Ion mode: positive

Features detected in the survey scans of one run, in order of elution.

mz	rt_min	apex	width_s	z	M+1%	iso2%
554.555	14.53	1.2e1	4	-	-	-
138.970	14.53	1.2e1	6	-	-	-
286.910	14.54	1.7e1	5	-	-	-
453.784	14.54	1.2e1	10	-	-	-
165.991	14.55	2.0e1	5	-	-	-
223.987	14.55	1.9e1	6	-	-	-
552.559	14.55	1.2e1	5	-	-	-
467.275	14.55	1.0e1	5	-	-	-
113.968	14.55	1.5e1	7	-	-	-
662.656	14.55	1.3e1	6	-	-	-
534.507	14.55	1.1e1	8	-	-	-
144.984	14.56	1.7e1	6	-	-	-
504.467	14.56	1.0e1	11	-	-	-
541.183	14.57	3.3e1	4	-	-	-
608.612	14.57	1.3e1	7	-	-	-
540.551	14.58	1.5e1	7	-	-	-
616.593	14.58	1.2e1	5	-	-	-
141.960	14.59	3.1e1	9	-	-	-
482.473	14.59	1.5e1	6	-	-	-
562.528	14.59	1.4e1	8	-	-	-
156.990	14.59	1.1e1	7	-	-	-
256.922	14.60	1.5e1	6	-	-	-
636.651	14.60	1.5e1	3	-	-	-
537.188	14.60	1.5e1	9	-	-	-
140.994	14.61	4.1e1	5	-	-	-
165.995	14.61	1.8e1	5	-	-	-
496.482	14.61	1.5e1	5	-	-	-
564.546	14.62	1.7e1	9	-	-	-
610.629	14.62	1.3e1	8	-	-	-
540.193	14.63	2.6e1	9	-	-	-
101.072	14.63	2.1e1	19	-	-	-
540.543	14.63	1.4e1	5	-	-	-
578.189	14.63	1.4e1	5	-	-	-
532.497	14.63	1.1e1	5	-	-	-
138.980	14.63	1.1e1	5	-	-	-
141.981	14.64	5.0e1	4	-	-	-
506.473	14.64	1.2e1	7	-	-	-
270.602	14.65	2.3e1	7	-	-	-
536.199	14.65	1.1e1	4	-	-	-
245.886	14.66	2.9e1	8	-	-	-
580.585	14.66	2.1e1	9	-	-	-
508.497	14.66	1.7e1	5	-	-	-
526.521	14.66	1.4e1	4	-	-	-
687.121	14.66	1.1e1	5	-	-	-
413.285	14.66	2.1e1	6	-	-	-
291.604	14.66	1.1e1	4	-	-	-
507.479	14.66	1.0e1	5	-	-	-
506.262	14.67	4.5e1	4	-	-	-
542.178	14.67	1.3e1	5	-	-	-
639.123	14.68	2.9e1	4	-	-	-
552.549	14.68	2.1e1	5	-	-	-
594.598	14.68	1.9e1	8	-	-	-
592.581	14.68	1.9e1	7	-	-	-
457.308	14.68	1.5e1	3	-	-	-
987.503	14.68	1.3e1	7	-	-	-
158.962	14.68	1.3e1	7	-	-	-
637.314	14.69	4.1e1	5	-	-	-
641.128	14.69	1.8e1	4	-	-	-
662.654	14.69	1.4e1	6	-	-	-
290.607	14.70	2.5e1	6	2	40	-
582.597	14.70	1.7e1	4	-	-	-
518.476	14.70	1.3e1	4	-	-	-
543.196	14.70	1.3e1	5	-	-	-
620.625	14.70	1.3e1	2	-	-	-
607.193	14.70	1.2e1	6	-	-	-
453.779	14.71	1.5e1	5	-	-	-
554.565	14.71	1.5e1	7	-	-	-
483.273	14.71	3.1e1	12	-	-	-
102.127	14.71	1.3e1	3	-	-	-
518.461	14.71	1.2e1	4	-	-	-
185.990	14.71	1.2e1	5	-	-	-
527.251	14.72	1.9e1	6	-	-	-
522.495	14.72	1.8e1	7	-	-	-
622.623	14.72	1.8e1	9	-	-	-
566.573	14.73	1.7e1	5	-	-	-
532.480	14.73	1.7e1	4	-	-	-
604.590	14.73	1.6e1	3	1	31	-
496.486	14.73	1.6e1	4	-	-	-
510.513	14.73	1.4e1	5	-	-	-
338.344	14.73	1.4e1	3	-	-	-
526.535	14.73	1.4e1	6	-	-	-
549.526	14.73	1.2e1	6	-	-	-
541.190	14.74	5.4e1	12	-	-	-
312.258	14.74	2.8e1	5	-	-	-
165.992	14.74	1.7e1	6	-	-	-
492.464	14.74	1.3e1	6	-	-	-
113.971	14.74	1.1e1	4	-	-	-
520.498	14.75	1.9e1	5	-	-	-
524.514	14.75	1.4e1	6	-	-	-
687.110	14.75	1.3e1	5	-	-	-
546.508	14.76	1.6e1	9	-	-	-
578.194	14.76	1.5e1	7	-	-	-
581.591	14.76	1.0e1	7	-	-	-
271.094	14.77	3.7e1	17	-	-	-
245.884	14.77	3.1e1	7	-	-	-
540.189	14.77	2.8e1	10	-	-	-
100.958	14.77	1.2e1	5	-	-	-
156.996	14.77	1.0e1	8	-	-	-
564.552	14.77	1.8e1	5	-	-	-
536.514	14.77	1.4e1	3	-	-	-
